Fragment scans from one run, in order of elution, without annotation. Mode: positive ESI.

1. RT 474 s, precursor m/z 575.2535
strong (>30%): 299.0612 103.0757 300.0618
medium (5-30%): 239.0946 147.1013 301.0588 89.0602 283.0290 281.0504 133.0858 91.0578 221.0840 207.0865
weak (<5%): 309.2784 147.0470 95.0163 251.1124 181.0710 240.0952

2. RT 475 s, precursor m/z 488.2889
strong (>30%): 103.0757
medium (5-30%): 147.1014 251.1125 181.0708 239.0946 207.0865 104.0790
weak (<5%): 163.0602 252.1142

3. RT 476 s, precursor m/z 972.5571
strong (>30%): 103.0757
medium (5-30%): 147.1014 207.0865 225.0425 181.0709 251.1126 147.0470
weak (<5%): 104.0789

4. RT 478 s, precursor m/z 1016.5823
strong (>30%): 103.0757
medium (5-30%): 147.1014 225.0427 311.0975 147.0472 89.0602 207.0866
weak (<5%): 104.0802 91.0578 227.0214 181.0710 251.1122

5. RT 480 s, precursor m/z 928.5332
strong (>30%): 103.0757
medium (5-30%): 147.1014 207.0865 225.0427 181.0709 251.1125
weak (<5%): 104.0790 147.0471

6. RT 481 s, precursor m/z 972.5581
strong (>30%): 103.0757
medium (5-30%): 147.1014 225.0425 311.0973 207.0864 147.0470 104.0802
weak (<5%): 181.0708 251.1125 89.0602 227.0218 91.0578

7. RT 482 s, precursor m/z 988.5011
strong (>30%): 103.0757 371.0644
medium (5-30%): 372.0647 147.1014 107.0526 359.0278 91.0578 285.0099 89.0601 147.0470 373.0623 133.0681
weak (<5%): 383.0657 104.0789 95.0165 360.0277 133.0875 282.9939 309.2789 155.0702

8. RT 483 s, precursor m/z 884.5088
strong (>30%): 103.0757
medium (5-30%): 147.1014 207.0865 181.0709 251.1127 225.0426
weak (<5%): 104.0789 147.0472 89.0601

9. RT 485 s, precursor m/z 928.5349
strong (>30%): 103.0756
medium (5-30%): 147.1014 225.0425 311.0975 147.0470 207.0864 104.0801
weak (<5%): 181.0709 251.1121 89.0602 91.0578 227.0216

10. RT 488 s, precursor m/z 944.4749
strong (>30%): 103.0757 371.0643
medium (5-30%): 147.1014 372.0651 91.0578 107.0526 359.0280 89.0601 285.0097 147.0470 133.0858
weak (<5%): 104.0790 373.0624 95.0163 133.0680 383.0716 282.9936 87.0445

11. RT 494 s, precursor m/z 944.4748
strong (>30%): 103.0757 371.0644
medium (5-30%): 147.1014 372.0651 270.3150 91.0579 107.0526 285.0097 89.0602 359.0276 147.0471 373.0624
weak (<5%): 95.0163 133.0876 104.0802 383.0717 282.9940 155.0700 200.2375 87.0446 271.3190

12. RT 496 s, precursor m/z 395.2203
strong (>30%): 331.1774 349.1878 174.9923 189.0056 173.0105 177.0079 333.1726 116.9721 367.1983 158.9951 351.1840
medium (5-30%): 313.1670 332.1804 191.0038 203.0211 131.0002 187.0289 185.0106 350.1904 176.9880 116.9846 145.0156

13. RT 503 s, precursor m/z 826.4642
strong (>30%): 103.0756
medium (5-30%): 225.0426 147.1013 89.0601 147.0470 227.0213 237.0788 133.0858 226.0429
weak (<5%): 104.0789 91.0578 115.0754 191.0731 87.0445 117.0911 95.0162 826.4643 249.0791 159.1014 295.1030

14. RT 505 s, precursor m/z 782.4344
strong (>30%): 103.0757
medium (5-30%): 225.0426 147.1014 147.0471 89.0602 237.0788 104.0789
weak (<5%): 226.0428 133.0858 91.0578 227.0215 87.0446 95.0163 191.0731 782.4386 115.0755 117.0911 159.1014

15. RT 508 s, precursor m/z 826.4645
strong (>30%): 103.0757 225.0426
medium (5-30%): 147.1014 89.0601 147.0471 226.0430 91.0578 133.0859 227.0215 237.0787 104.0789
weak (<5%): 87.0445 191.0731 115.0755 117.0911 826.4630 95.0162 159.1015 249.0790

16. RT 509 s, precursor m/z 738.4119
strong (>30%): 103.0756
medium (5-30%): 225.0426 147.1014 147.0470 237.0787 89.0601 226.0428
weak (<5%): 104.0789 227.0219 738.4110 191.0731 115.0755 91.0578 133.0858 159.1014 255.0893 87.0445 249.0788 95.0163 207.0865

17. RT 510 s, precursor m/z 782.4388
strong (>30%): 103.0757 225.0427
medium (5-30%): 147.1014 147.0471 89.0602 237.0787 227.0216 226.0429 191.0733
weak (<5%): 104.0790 91.0578 133.0860 782.4370 115.0755 255.0893 249.0790 159.1014 87.0446 117.0911 295.1037 95.0163

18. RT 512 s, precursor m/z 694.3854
strong (>30%): 103.0756
medium (5-30%): 147.1014 225.0426 237.0788 147.0471 89.0601
weak (<5%): 104.0789 226.0429 255.0894 91.0578 207.0865 191.0731 227.0221 694.3846 251.1124 133.0859 249.0790 115.0755 281.1049 181.0709 159.1015 95.0163

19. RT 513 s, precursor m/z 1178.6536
strong (>30%): 103.0757
medium (5-30%): 147.1014 299.0613 147.0471 237.0788 207.0865
weak (<5%): 181.0735 89.0601 104.0790 225.0464 95.0164 87.0454 191.0731 115.0769 251.1127

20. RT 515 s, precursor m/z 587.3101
strong (>30%): 103.0757
medium (5-30%): 237.0790 147.1014 147.0470 225.0427 95.0163 249.0789 89.0602 238.0801 104.0802 195.0501
weak (<5%): 255.0893 223.0635 191.0730 91.0578 133.0859 87.0446 115.0768 309.2777

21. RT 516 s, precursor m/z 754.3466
strong (>30%): 355.0694 285.0092 103.0756 91.0578 356.0699
medium (5-30%): 373.0799 147.1013 357.0675 286.0094 268.9778 89.0601 303.0197 374.0803 133.0858
weak (<5%): 309.2783 287.0075

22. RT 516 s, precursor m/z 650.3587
strong (>30%): 103.0757
medium (5-30%): 147.1014 225.0426 237.0789 207.0865 255.0895 104.0789
weak (<5%): 281.1052 251.1125 181.0709 147.0471 89.0602 226.0430 91.0578 227.0218 249.0790 115.0755 238.0796

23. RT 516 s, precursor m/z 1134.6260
strong (>30%): 103.0757
medium (5-30%): 147.1014 299.0613 147.0471 181.0709 237.0787 207.0865
weak (<5%): 225.0429 89.0601 104.0790 251.1127

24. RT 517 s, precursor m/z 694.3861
strong (>30%): 103.0757
medium (5-30%): 225.0427 147.1015 237.0789 147.0471 226.0428 104.0790
weak (<5%): 89.0602 255.0896 694.3851 207.0865 191.0733 227.0217 251.1125 249.0791 115.0755 281.1052 159.1014 91.0578 181.0709

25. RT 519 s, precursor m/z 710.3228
strong (>30%): 355.0695 103.0756 285.0092 91.0578 356.0700
medium (5-30%): 309.2783 373.0800 357.0672 147.1014 286.0095 268.9778 89.0601 303.0197 374.0804
weak (<5%): 133.0858 310.2817 287.0082

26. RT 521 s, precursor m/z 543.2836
strong (>30%): 103.0757 237.0790
medium (5-30%): 147.1014 225.0427 238.0837 249.0791 223.0634 255.0895 147.0471 89.0602
weak (<5%): 91.0578 104.0803 95.0163 195.0503 281.1051 87.0446 299.0621

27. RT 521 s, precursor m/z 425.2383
strong (>30%): 103.0757
medium (5-30%): 181.0709 207.0865 147.1015 167.0554 163.0603 104.0791
weak (<5%): 169.0347 225.0431 182.0741 195.0502

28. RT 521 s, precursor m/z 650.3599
strong (>30%): 103.0757
medium (5-30%): 147.1014 225.0426 237.0789 207.0865 255.0894 104.0790 281.1051
weak (<5%): 251.1124 181.0709 226.0430 91.0579 147.0471 89.0602 249.0792 227.0218 238.0794 115.0755 159.1014 650.3611

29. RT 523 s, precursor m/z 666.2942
strong (>30%): 355.0694 309.2782 91.0578 285.0092 103.0756 356.0699
medium (5-30%): 357.0672 310.2816 373.0800 286.0093 147.1014 268.9780 303.0199 89.0601 374.0803
weak (<5%): 287.0076 133.0680 133.0856

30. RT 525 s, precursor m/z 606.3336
strong (>30%): 103.0757 147.1014
medium (5-30%): 237.0789 225.0426 207.0865 255.0894 181.0708 281.1050 104.0790
weak (<5%): 238.0799 91.0578 251.1129 226.0430 147.0472

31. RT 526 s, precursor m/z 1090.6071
strong (>30%): 103.0757
medium (5-30%): 147.1014 299.0615 225.0428 147.0490 89.0601
weak (<5%): 237.0791 300.0622 104.0802 181.0709 167.0555 207.0896 385.1161

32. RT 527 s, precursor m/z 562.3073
strong (>30%): 103.0757
medium (5-30%): 147.1014 237.0789 225.0427 255.0895 251.1125 181.0710 104.0790
weak (<5%): 207.0865 238.0793 91.0578 281.1055

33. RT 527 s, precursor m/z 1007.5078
strong (>30%): 1007.5062 103.0757
medium (5-30%): 147.1034 89.0602 95.0165 147.0490 104.0803
weak (<5%): 133.0877 225.0427 87.0454 299.0663 91.0587 447.3538

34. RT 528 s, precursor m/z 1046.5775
strong (>30%): 103.0757
medium (5-30%): 147.1015 299.0613 147.0473 237.0791
weak (<5%): 181.0709 104.0802 89.0602 207.0865 167.0554 225.0427 300.0615

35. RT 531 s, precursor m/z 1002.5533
strong (>30%): 103.0757
medium (5-30%): 147.1015 299.0613 237.0790 147.0471
weak (<5%): 181.0710 104.0790 207.0866 225.0429 89.0602 251.1125 167.0553

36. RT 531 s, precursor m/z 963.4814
strong (>30%): 963.4798 103.0757
medium (5-30%): 147.1015 89.0602 95.0164 104.0790 147.0470
weak (<5%): 225.0429 133.0856 87.0446 299.0617 285.0100 91.0578

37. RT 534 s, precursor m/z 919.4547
strong (>30%): 919.4537 103.0757
medium (5-30%): 147.1014 89.0602 95.0163 147.0471 104.0791
weak (<5%): 133.0860 225.0426 117.0913 87.0445 91.0581 285.0083

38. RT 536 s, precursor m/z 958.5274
strong (>30%): 103.0757
medium (5-30%): 147.1014 299.0613
weak (<5%): 104.0790 237.0789 181.0710 147.0470 89.0602 225.0425 300.0620 167.0553 207.0865 95.0162

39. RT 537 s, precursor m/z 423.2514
strong (>30%): 359.2090 189.0056 174.9901 377.2196 173.0106 177.0080 103.0756 203.0212
medium (5-30%): 158.9949 361.2049 116.9722 341.1983 360.2117 116.9846 145.0157 191.0037 187.0288 395.2300 131.0000 378.2219 379.2161 181.0546

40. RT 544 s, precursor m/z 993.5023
strong (>30%): 103.0757 993.4901
medium (5-30%): 147.1014 89.0602 147.0470 133.0860 95.0162 104.0790
weak (<5%): 87.0446 225.0419 167.0554 91.0580 227.0209 117.0910 299.0622

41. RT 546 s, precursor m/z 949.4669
strong (>30%): 949.4644 103.0757
medium (5-30%): 147.1014 89.0601 147.0472 133.0858 104.0790
weak (<5%): 95.0164 87.0445 225.0428 167.0549 299.0624 447.3440 91.0579

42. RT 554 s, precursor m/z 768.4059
strong (>30%): 103.0757
medium (5-30%): 147.1014 299.0612 167.0553 147.0471 237.0788 225.0426 104.0789 89.0601
weak (<5%): 311.0971 149.0446 300.0616 191.0731 95.0163 159.1014 207.0865 181.0709 115.0755

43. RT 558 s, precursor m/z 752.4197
strong (>30%): 103.0757
medium (5-30%): 147.1015 147.0470 89.0602 95.0163 225.0427 91.0579 133.0859 299.0614 104.0790
weak (<5%): 145.0678 87.0445 167.0553 191.0735 189.0937 195.0503 285.0087

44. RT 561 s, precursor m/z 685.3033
strong (>30%): 685.3072
medium (5-30%): 103.0757
weak (<5%): 147.1015 89.0601 147.0470 95.0163 133.0859 225.0429 104.0789 91.0579 309.2785 299.0615 145.0679 167.0549 87.0445 189.0942 285.0095 195.0497

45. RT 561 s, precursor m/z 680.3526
strong (>30%): 103.0756 147.1014
medium (5-30%): 237.0788 167.0552 299.0611 207.0864 311.0973 181.0708
weak (<5%): 225.0425 104.0789 255.0894 281.1049

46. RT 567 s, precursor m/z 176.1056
strong (>30%): 135.0806 176.1077 134.0712 82.0531
medium (5-30%): 95.0608 135.0683 136.0882 94.0530 136.0757 161.0819 93.0452 122.0714 108.0685 137.0837 110.0715 149.0819 120.0557 109.0765 137.0961 153.0894 108.0562 97.0764

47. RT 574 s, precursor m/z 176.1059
strong (>30%): 135.0791 134.0713 176.1060 82.0531
medium (5-30%): 95.0609 94.0530 136.0860 135.0668 108.0685 93.0452 161.0821 136.0742 122.0714 120.0557 137.0822 153.0895 149.0823 110.0716 83.0606
weak (<5%): 109.0766 97.0764 137.0946

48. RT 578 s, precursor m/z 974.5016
strong (>30%): 103.0757
medium (5-30%): 147.1014 239.0946 299.0614 89.0602 147.0472 167.0553 91.0578 133.0859
weak (<5%): 95.0163 104.0802 225.0426 87.0445 117.0912 115.0756 240.0952 221.0842 191.0734 237.0827 447.3466 300.0623

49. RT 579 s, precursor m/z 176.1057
strong (>30%): 135.0791 134.0712 176.1057 82.0531
medium (5-30%): 95.0608 94.0530 136.0858 108.0685 161.0820 93.0451 120.0557 122.0714 153.0894 136.0740 83.0609 137.0821 110.0715
weak (<5%): 149.0822 109.0767 108.0565 148.0867 97.0764

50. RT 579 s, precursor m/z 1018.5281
strong (>30%): 103.0757
medium (5-30%): 147.1014 239.0947 299.0612 89.0601 147.0471 167.0553 133.0859 91.0578 95.0173
weak (<5%): 87.0445 117.0926 221.0877 104.0802 225.0427 191.0761 115.0769 240.0955 159.1015

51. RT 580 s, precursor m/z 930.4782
strong (>30%): 103.0757
medium (5-30%): 147.1014 239.0947 147.0471 299.0614 89.0601 167.0553 95.0163 91.0578 104.0790
weak (<5%): 237.0788 225.0427 191.0734 133.0859 87.0445 115.0755 117.0925

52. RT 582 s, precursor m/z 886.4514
strong (>30%): 103.0757
medium (5-30%): 147.1014 239.0948 147.0470 299.0614 167.0553 89.0601 237.0788 91.0578
weak (<5%): 104.0790 225.0427 95.0163 191.0732 115.0755 87.0445 240.0956 221.0840 195.0502

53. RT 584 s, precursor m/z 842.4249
strong (>30%): 103.0757
medium (5-30%): 147.1014 239.0947 299.0612 147.0471 167.0553 237.0789 225.0425 89.0601
weak (<5%): 91.0578 191.0733 104.0790 95.0163 311.0974 195.0502 87.0445 115.0755 181.0710

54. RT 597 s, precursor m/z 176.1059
strong (>30%): 135.0791 176.1057 134.0713 82.0531
medium (5-30%): 95.0608 94.0530 136.0858 108.0684 161.0820 153.0895 93.0452 120.0557 122.0714 136.0741
weak (<5%): 137.0819 149.0822 110.0716 109.0767 97.0765 83.0609 148.0868 108.0564

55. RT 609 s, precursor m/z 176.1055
strong (>30%): 135.0791 134.0713 176.1057 82.0531
medium (5-30%): 95.0608 94.0530 136.0858 108.0685 93.0452 161.0820 120.0557 153.0894 122.0714 136.0741
weak (<5%): 137.0821 149.0823 110.0716 83.0609 97.0765 148.0866 107.0606 109.0769

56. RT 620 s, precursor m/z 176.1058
strong (>30%): 135.0791 134.0713 176.1056 82.0531
medium (5-30%): 95.0608 94.0530 136.0860 108.0685 93.0452 161.0820 136.0741 120.0557 153.0895 122.0714
weak (<5%): 110.0715 137.0820 149.0821 109.0766 83.0609 97.0764 148.0867 107.0607

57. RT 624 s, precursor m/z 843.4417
strong (>30%): 103.0757
medium (5-30%): 147.1015 89.0602 95.0164 147.0472 104.0789 225.0426 91.0579
weak (<5%): 133.0877 87.0454 167.0577 299.0620

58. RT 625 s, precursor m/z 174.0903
strong (>30%): 135.0790 174.0900 134.0713 92.0373 133.0635
medium (5-30%): 82.0531 128.1434 94.0530 95.0608 93.0453 108.0684 148.0868 132.0556 83.0609 120.0558 147.0790 107.0608 136.0742 161.0820 106.0529 111.0556 153.0896

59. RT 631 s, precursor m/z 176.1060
strong (>30%): 135.0791 176.1057 134.0712 82.0531
medium (5-30%): 95.0608 94.0530 136.0858 108.0685 93.0452 161.0819 153.0895 120.0557 136.0740 122.0714
weak (<5%): 149.0822 137.0820 110.0715 83.0609 97.0764 109.0766 148.0867

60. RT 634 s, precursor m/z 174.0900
strong (>30%): 135.0790 174.0900 134.0714 92.0373 133.0635
medium (5-30%): 82.0531 128.1434 94.0530 93.0452 95.0608 148.0868 108.0685 147.0790 132.0557 106.0529 120.0557 107.0608 153.0895 83.0609 136.0743 147.0665 161.0820

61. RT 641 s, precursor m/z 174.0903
strong (>30%): 135.0791 174.0901 134.0714 92.0374 133.0635
medium (5-30%): 82.0531 128.1434 94.0530 95.0608 93.0453 148.0868 108.0685 132.0557 120.0557 107.0608 83.0609 147.0791 106.0529 161.0820 136.0744 153.0896 111.0557

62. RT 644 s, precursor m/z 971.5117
strong (>30%): 103.0757
medium (5-30%): 147.1015 89.0601 147.0471 95.0162
weak (<5%): 104.0802 133.0862 225.0462 299.0668 87.0454 91.0587

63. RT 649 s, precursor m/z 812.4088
strong (>30%): 103.0756
medium (5-30%): 226.9546 147.1030 90.9778 158.9659 812.4158 147.0483 329.2479 89.0609
weak (<5%): 95.0168 799.3983 779.5281 231.1235 577.2742 518.6536 725.8302 768.6592 267.0550 218.0503 313.9819 87.0457

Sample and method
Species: Homo sapiens
Acquired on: Q Exactive
Study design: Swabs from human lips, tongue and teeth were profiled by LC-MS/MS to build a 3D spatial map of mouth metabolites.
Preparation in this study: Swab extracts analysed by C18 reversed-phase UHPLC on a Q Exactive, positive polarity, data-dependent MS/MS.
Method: C18 RP-UHPLC, Q Exactive, positive mode
Material: mouth swab
Data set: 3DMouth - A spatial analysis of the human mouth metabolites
